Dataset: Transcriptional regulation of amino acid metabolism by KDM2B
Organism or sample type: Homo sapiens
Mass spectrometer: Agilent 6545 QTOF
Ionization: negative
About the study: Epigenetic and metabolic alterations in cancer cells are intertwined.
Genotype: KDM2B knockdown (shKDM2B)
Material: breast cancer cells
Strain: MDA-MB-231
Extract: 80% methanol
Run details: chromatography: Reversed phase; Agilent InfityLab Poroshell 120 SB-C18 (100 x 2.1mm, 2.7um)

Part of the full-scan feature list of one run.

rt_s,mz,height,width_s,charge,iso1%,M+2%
273,331.117,6.7e4,4,-,-,-
273,306.992,6.2e4,4,-,-,-
273,320.116,4.5e4,4,-,-,-
273,308.099,4.5e4,5,-,-,-
273,376.950,4.2e4,4,-,-,-
273,490.126,3.7e4,3,1,50,-
273,464.225,1.5e5,3,-,-,-
273,652.212,4.6e4,3,-,-,-
274,227.103,2.3e5,4,1,12,-
274,130.086,7.1e4,5,-,-,-
274,93.006,6.2e4,20,-,-,-
274,267.096,4.8e4,4,-,-,-
275,204.017,1.4e5,48,-,-,-
276,146.025,6.9e4,24,-,-,-
278,279.084,8.7e4,4,-,-,-
279,380.183,2.5e5,4,1,19,2
279,228.885,4.4e4,25,-,-,-
279,194.035,2.2e5,218,-,-,-
279,92.926,4.7e4,3,-,-,-
280,165.021,1.7e5,131,-,-,-
280,205.839,9.2e4,26,-,-,-
280,193.016,7.8e4,11,-,-,-
280,215.868,4.2e4,25,-,-,-
280,133.030,9.9e4,244,-,-,-
281,357.090,5.8e4,4,-,-,-
281,184.061,3.8e4,4,-,-,-
282,231.044,7.4e4,3,1,23,-
282,358.198,3.7e4,4,1,22,-
282,229.155,1.1e5,4,1,12,-
282,192.928,7.0e4,4,-,-,-
282,177.844,6.7e4,25,-,-,-
282,330.168,5.7e4,4,1,17,-
282,259.048,5.1e4,10,-,-,-
282,303.065,4.4e4,4,-,-,-
284,130.050,3.9e4,23,-,-,-
284,481.108,1.0e5,4,1,19,7
284,269.073,4.0e4,4,-,-,-
285,536.236,6.6e4,4,1,26,-
286,102.955,9.2e4,102,-,-,-
287,176.037,2.4e5,7,-,-,-
287,193.016,7.6e4,49,-,-,-
288,223.848,1.3e5,25,1,11,-
288,179.841,6.2e4,25,-,-,-
288,221.851,1.3e5,24,-,-,-
289,265.859,3.6e4,25,-,-,-
290,204.087,3.1e5,3,-,-,-
290,332.125,3.9e4,4,-,-,-
290,822.402,4.9e4,3,1,42,17
290,189.018,3.8e4,20,-,-,-
292,162.838,1.6e5,28,-,-,-
292,229.882,8.8e4,25,-,-,-
292,176.024,1.3e5,38,-,-,-
292,93.006,5.3e4,60,-,-,-
292,287.081,4.4e4,4,-,-,-
292,305.082,2.0e5,4,-,-,-
292,385.257,4.7e4,4,1,20,-
292,249.020,4.5e4,38,-,-,-
292,294.123,4.0e4,4,-,-,-
294,236.093,4.6e4,5,-,-,-
295,314.092,5.6e4,4,-,-,-
295,694.792,3.8e4,4,2,67,-
295,382.101,5.8e4,4,1,13,-
296,232.064,1.6e5,5,-,-,-
296,154.086,7.0e4,5,-,-,-
297,160.841,1.6e5,68,-,-,-
297,203.034,5.0e4,24,-,-,-
297,211.060,5.8e4,3,-,-,-
299,143.070,1.5e5,6,-,-,-
299,241.010,6.1e4,54,-,-,-
299,117.054,3.6e5,5,-,-,-
299,187.060,1.5e5,5,-,-,-
299,421.173,7.4e4,4,1,21,-
299,434.214,4.4e4,4,1,22,-
300,585.327,4.9e4,4,1,32,-
300,360.142,4.8e4,5,-,-,-
301,401.113,5.0e4,4,1,20,29
301,411.141,4.1e4,5,1,26,-
301,261.042,3.0e5,8,-,-,-
301,243.044,2.3e5,4,1,10,-
301,365.136,1.8e5,5,1,21,-
301,349.013,1.6e5,5,1,14,26
301,429.154,1.3e5,3,1,21,-
301,144.065,1.2e5,3,-,-,-
301,333.040,9.8e4,5,1,16,-
301,190.018,8.6e4,6,-,-,-
301,301.060,7.4e4,4,-,-,-
301,394.010,7.2e4,4,1,19,-
301,189.018,6.3e4,64,-,-,-
301,235.022,6.2e4,31,-,-,-
301,188.022,4.9e4,46,-,-,-
301,179.017,4.6e4,4,-,-,-
301,357.021,4.0e4,4,1,16,18
301,233.030,3.9e4,56,-,-,-
301,287.045,3.9e4,5,-,-,-
301,338.983,3.6e4,5,-,-,-
302,231.087,9.9e4,76,-,-,-
302,264.037,3.7e4,15,-,-,-
303,221.093,1.4e5,4,1,16,-
303,209.028,6.0e4,6,-,-,-
305,364.152,8.9e4,4,-,-,-
305,268.083,6.0e4,4,-,-,-
306,401.168,4.1e4,4,1,16,-
306,293.151,2.1e5,4,1,15,-
306,534.232,4.0e4,4,1,29,-
308,199.804,3.5e5,34,-,-,-
308,221.851,1.1e5,16,-,-,-
308,223.848,1.1e5,75,-,-,-
308,161.025,7.7e4,4,-,-,-
308,130.050,3.8e4,28,-,-,-
309,144.034,6.9e4,26,-,-,-
309,422.193,4.8e4,4,1,23,-
309,229.155,2.1e5,4,1,12,-
309,178.977,3.6e4,8,-,-,-
310,271.086,5.4e4,2,-,-,-
311,201.801,7.4e4,33,-,-,-
312,345.178,1.6e5,4,1,13,-
312,232.064,1.0e5,9,-,-,-
312,390.135,5.5e4,4,1,22,-
313,289.058,1.2e5,182,-,-,-
313,205.839,6.9e4,60,-,-,-
313,171.011,5.1e4,3,-,-,-
313,193.815,3.6e4,32,-,-,-
314,264.092,5.1e4,2,-,-,-
314,208.061,4.3e4,3,-,-,-
314,350.173,3.9e4,4,-,-,-
315,318.167,1.1e5,4,-,-,-
315,272.162,4.6e4,4,-,-,-
315,308.139,4.0e4,4,-,-,-
315,301.096,5.0e4,5,-,-,-
315,196.034,4.2e4,163,-,-,-
316,504.214,2.0e5,4,1,23,-
316,198.936,1.6e5,310,-,-,-
317,319.097,1.1e5,4,1,12,-
317,158.081,9.2e4,4,-,-,-
318,137.023,1.2e5,6,-,-,-
318,127.039,3.9e4,13,-,-,-
319,227.103,1.7e5,5,1,12,-
319,99.044,1.1e5,4,-,-,-
319,143.034,5.9e4,2,-,-,-
320,346.163,3.9e4,5,-,-,-
320,374.158,4.4e4,4,1,16,-
321,168.835,4.4e4,159,-,-,-
321,235.022,5.9e4,32,-,-,-
321,436.184,3.9e4,4,-,-,-
322,329.091,6.0e4,4,-,-,-
322,315.096,5.5e4,4,-,-,-
322,188.038,9.7e4,4,-,-,-
323,350.896,4.5e4,4,-,-,-
323,352.894,4.2e4,4,1,13,31
323,302.136,3.8e4,6,-,-,-
324,422.193,2.6e5,4,1,22,3
324,206.049,3.9e4,4,-,-,-
325,542.261,9.6e4,4,1,35,7
325,401.205,7.0e4,4,1,17,-
325,170.832,5.8e4,81,-,-,-
326,308.135,1.5e5,4,1,13,-
326,221.851,8.8e4,11,-,-,-
327,291.099,1.0e5,4,-,-,-
327,801.350,4.0e4,4,2,103,-
327,374.158,3.7e4,4,-,-,-
327,300.193,4.9e4,4,1,13,-
328,330.168,1.8e5,4,1,16,-
330,320.118,3.8e4,9,-,-,-
331,411.148,9.3e4,3,1,16,33
332,157.050,1.7e5,8,-,-,-
333,144.065,1.8e5,6,-,-,-
334,388.173,9.6e4,5,1,20,-
335,300.904,1.8e5,5,1,6,61
335,98.060,1.6e5,5,-,-,-
335,171.065,7.2e4,63,-,-,-
336,158.081,2.1e5,5,-,-,-
336,265.133,1.8e5,5,1,9,-
336,178.033,7.2e4,5,-,-,-
336,297.143,4.4e4,5,1,14,-
336,338.877,3.6e4,5,-,-,-
336,464.687,4.0e4,4,2,40,-
337,267.081,2.5e5,4,1,13,-
338,296.082,9.7e4,3,-,-,-
339,215.056,3.9e4,47,-,-,-
339,433.177,4.4e4,4,1,23,-
340,221.947,8.0e4,7,-,-,-
340,290.114,5.7e4,4,-,-,-
340,99.007,5.6e4,183,-,-,-
341,293.151,9.7e4,4,1,17,-
341,279.099,3.9e4,3,-,-,-
342,158.977,8.0e4,21,-,-,-
342,427.125,4.4e4,5,2,48,-
342,125.060,3.8e4,14,-,-,-
342,130.016,3.7e4,14,-,-,-
342,144.065,1.7e5,5,-,-,-
343,317.125,5.3e4,5,1,14,-
343,178.977,3.6e4,42,-,-,-
344,220.029,7.1e4,62,-,-,-
344,500.206,7.0e4,4,2,50,-
345,615.209,6.4e4,4,1,33,-
346,203.034,6.2e4,44,-,-,-
347,516.176,2.8e5,4,1,21,4
347,419.242,7.5e4,3,1,23,-
347,177.844,6.1e4,98,-,-,-
347,179.841,5.7e4,97,-,-,-
347,331.141,4.8e4,5,1,20,-
348,380.146,7.3e4,4,1,19,-
349,197.043,1.6e5,6,1,10,-
349,161.045,7.2e4,385,-,-,-
349,274.986,8.7e4,6,-,-,-
349,235.080,8.5e4,3,-,-,-
349,260.046,8.0e4,13,-,-,-
349,274.120,5.9e4,5,-,-,-
350,221.851,9.9e4,13,-,-,-
350,144.034,4.3e4,50,-,-,-
350,228.885,4.1e4,97,-,-,-
351,472.242,3.6e4,3,1,25,-
351,426.135,6.3e4,4,1,21,-
352,273.017,4.1e4,40,-,-,-
353,366.215,5.2e4,4,1,18,-
354,357.251,7.3e4,4,1,21,-
355,187.061,3.6e4,21,-,-,-
355,328.151,4.8e4,4,1,17,-
356,263.140,6.3e4,4,1,18,-
356,127.075,4.7e4,54,-,-,-
356,245.103,1.6e5,23,1,11,-
357,255.088,4.4e4,13,-,-,-
358,220.064,1.1e5,2,-,-,-
358,221.947,8.4e4,9,-,-,-
358,332.125,6.0e4,4,-,-,-
361,630.312,6.0e4,3,1,29,10
361,182.988,3.9e4,22,-,-,-
362,642.321,1.0e5,3,1,31,-
362,131.034,7.4e4,21,-,-,-
362,452.167,5.8e4,4,1,22,-
363,93.006,5.6e4,60,-,-,-
364,422.158,2.3e5,4,1,22,4
364,372.134,5.5e4,4,1,22,31
364,306.146,4.3e4,4,-,-,-
365,415.221,7.0e4,4,1,18,-
365,261.042,3.2e5,36,-,-,-
366,318.109,9.1e4,4,-,-,-
366,130.016,4.1e4,10,-,-,-
367,126.001,1.6e5,4,-,-,-
367,320.129,4.7e4,4,-,-,-
368,169.991,2.3e5,4,-,-,-
368,164.926,1.1e5,3,-,-,-
368,246.081,4.7e4,5,-,-,-
368,206.045,5.8e4,3,-,-,-
369,352.162,1.5e5,4,1,13,-
369,189.018,5.6e4,14,-,-,-
369,234.025,8.2e4,276,-,-,-
369,203.034,7.2e4,9,-,-,-
370,243.087,5.7e4,42,-,-,-
370,190.018,5.5e4,47,-,-,-
371,327.135,1.2e5,3,1,20,28
371,394.162,4.2e4,4,-,-,-
371,252.088,1.9e5,4,-,-,-
371,188.022,4.6e4,75,-,-,-
372,130.991,7.3e4,6,-,-,-
372,356.183,1.4e5,5,1,20,-
372,243.171,1.1e5,3,1,12,-
373,145.050,2.3e5,4,-,-,-
373,382.551,1.3e5,132,-,-,-
373,187.013,5.3e4,4,-,-,-
374,197.043,1.9e5,5,1,9,-
375,274.986,1.3e5,5,-,-,-
375,411.128,1.0e5,4,1,15,-
375,235.080,8.3e4,4,-,-,-
375,297.105,5.5e4,4,-,-,-
375,383.052,3.9e4,82,-,-,-
376,201.076,1.2e5,37,-,-,-
378,905.475,2.6e5,4,1,52,15
378,229.072,3.9e4,44,-,-,-
379,233.043,5.0e4,34,-,-,-
380,334.144,9.7e4,4,1,14,10
380,232.047,5.3e4,49,-,-,-
380,309.122,4.9e4,5,1,13,30
380,462.114,4.3e4,4,1,21,-
381,407.193,2.9e5,4,1,23,4
381,443.170,3.6e4,4,1,17,29
381,102.947,8.7e4,7,-,-,-
381,518.224,4.4e4,5,2,61,-
382,188.932,6.9e4,31,-,-,-
382,588.317,5.8e4,4,1,28,-
382,287.125,5.6e4,3,-,-,-
382,470.226,4.2e4,4,-,-,-
383,136.909,9.3e4,43,-,-,-
383,189.931,6.5e4,31,-,-,-
383,225.897,3.9e4,86,-,-,-
384,229.882,7.9e4,115,-,-,-
384,182.896,7.0e4,23,-,-,-
384,172.097,4.8e4,5,-,-,-
384,452.097,4.1e4,4,1,29,-
384,126.880,3.7e4,29,-,-,-
384,299.117,7.8e4,4,1,19,39
384,98.023,6.7e4,257,-,-,-
385,575.287,5.5e4,5,1,31,-
385,268.096,2.9e5,5,-,-,-
385,146.081,2.1e5,5,-,-,-
385,164.835,1.2e5,18,1,5,-
385,270.093,8.9e4,5,-,-,-
385,170.870,4.7e4,7,-,-,-
387,180.899,2.0e5,46,-,-,-
389,132.867,4.7e4,65,-,-,-
389,339.102,8.7e4,4,1,17,-
389,243.087,6.4e4,23,-,-,-
390,699.322,2.0e5,4,2,68,-
390,192.928,1.1e5,54,-,-,-
390,189.076,6.3e4,3,-,-,-
391,500.309,2.2e5,4,1,24,4
391,426.144,4.5e4,3,1,23,27
393,302.151,2.2e5,4,-,-,-
394,784.151,2.7e5,11,1,33,8
394,295.112,1.7e5,4,1,14,-
395,599.352,4.2e4,5,1,38,-
396,164.926,1.1e5,8,-,-,-
396,630.786,2.1e5,4,2,57,-
397,356.092,1.0e5,4,1,17,-
397,254.067,4.3e4,32,-,-,-
398,343.199,3.7e4,5,-,-,-
399,358.198,8.0e4,4,1,21,-
401,428.251,1.6e5,4,1,22,3
401,101.023,1.3e5,302,-,-,-
401,190.018,6.0e4,160,-,-,-
401,364.188,5.4e4,5,1,20,-
401,706.218,2.7e5,4,1,32,11
401,228.043,5.9e4,5,-,-,-
402,550.253,3.6e4,5,1,23,-
402,812.323,3.1e5,5,1,43,12
403,158.011,5.4e4,70,-,-,-
404,188.092,3.0e5,4,-,-,-
404,303.109,3.6e4,45,-,-,-
404,396.187,1.5e5,4,1,19,-
404,316.188,1.2e5,5,-,-,-
405,279.148,6.0e4,4,1,20,29
405,389.187,3.8e4,4,1,21,-
406,680.318,1.9e5,4,2,76,-
406,872.436,4.8e4,4,1,40,15
406,402.134,4.3e4,4,1,18,-
407,164.926,1.1e5,25,-,-,-
407,231.050,3.9e4,7,-,-,-
408,527.282,3.6e4,4,1,31,-
409,687.327,7.3e4,4,2,74,-
409,131.034,6.8e4,5,-,-,-
409,363.112,6.6e4,4,1,22,29
409,334.177,6.1e4,4,1,22,-
410,211.024,6.7e4,3,1,14,-
410,188.932,4.6e4,4,-,-,-
410,300.193,3.7e4,4,-,-,-
411,145.030,9.7e4,8,-,-,-
411,154.014,5.1e4,5,-,-,-
411,200.038,5.4e4,4,-,-,-
413,390.171,5.2e4,4,-,-,-
414,270.026,7.9e4,5,-,-,-
414,331.140,5.7e4,48,-,-,-
415,92.994,4.4e4,10,-,-,-
416,131.034,6.9e4,8,-,-,-
416,235.022,6.3e4,155,-,-,-
417,215.092,3.2e5,41,-,-,-
417,487.196,1.3e5,4,1,21,-
418,241.119,1.7e5,4,1,15,-
418,472.242,6.6e4,4,1,21,-
418,873.433,4.2e4,4,1,43,9
418,166.923,3.8e4,323,-,-,-
420,759.391,5.9e4,4,1,33,-
420,435.192,3.9e4,3,-,-,-
421,229.108,1.1e5,32,1,12,-
421,607.276,4.4e4,4,1,35,-
421,185.027,2.5e5,10,1,8,-
422,808.957,4.1e4,5,2,86,-
423,505.198,2.4e5,4,1,22,4
423,385.246,1.2e5,4,1,18,-
423,158.081,1.6e5,5,-,-,-
423,336.170,4.8e4,4,1,14,37
423,557.296,4.7e4,4,1,30,-
424,257.103,5.9e4,101,-,-,-
424,344.183,4.4e4,5,-,-,-
425,599.352,2.7e5,5,1,30,-
425,398.152,5.0e4,5,1,11,32
427,145.050,1.1e5,9,-,-,-
427,764.842,3.1e5,4,2,76,-
427,221.947,1.2e5,203,-,-,-
427,428.251,6.0e4,4,1,22,-
429,120.044,4.2e4,23,-,-,-
429,279.148,2.5e5,4,1,13,34
429,295.112,1.0e5,4,1,17,-
429,311.159,5.5e4,4,-,-,-
430,455.252,1.7e5,5,1,25,5
430,158.011,5.8e4,9,-,-,-
430,301.129,4.0e4,107,-,-,-
431,719.344,8.7e4,4,2,72,-
431,563.283,5.9e4,4,1,31,-
432,599.352,1.2e5,4,1,37,-
432,130.991,7.1e4,14,-,-,-
433,463.221,1.0e5,4,1,25,-
434,238.072,3.6e5,25,1,14,-
434,659.256,5.7e4,4,1,34,-
434,487.242,3.7e4,4,1,21,-
434,585.220,1.6e5,4,1,36,8
434,440.214,1.3e5,4,1,18,-
435,252.088,2.8e5,4,1,13,-
437,164.926,1.1e5,68,-,-,-
437,883.359,5.1e4,4,1,54,21
437,339.102,4.8e4,4,-,-,-
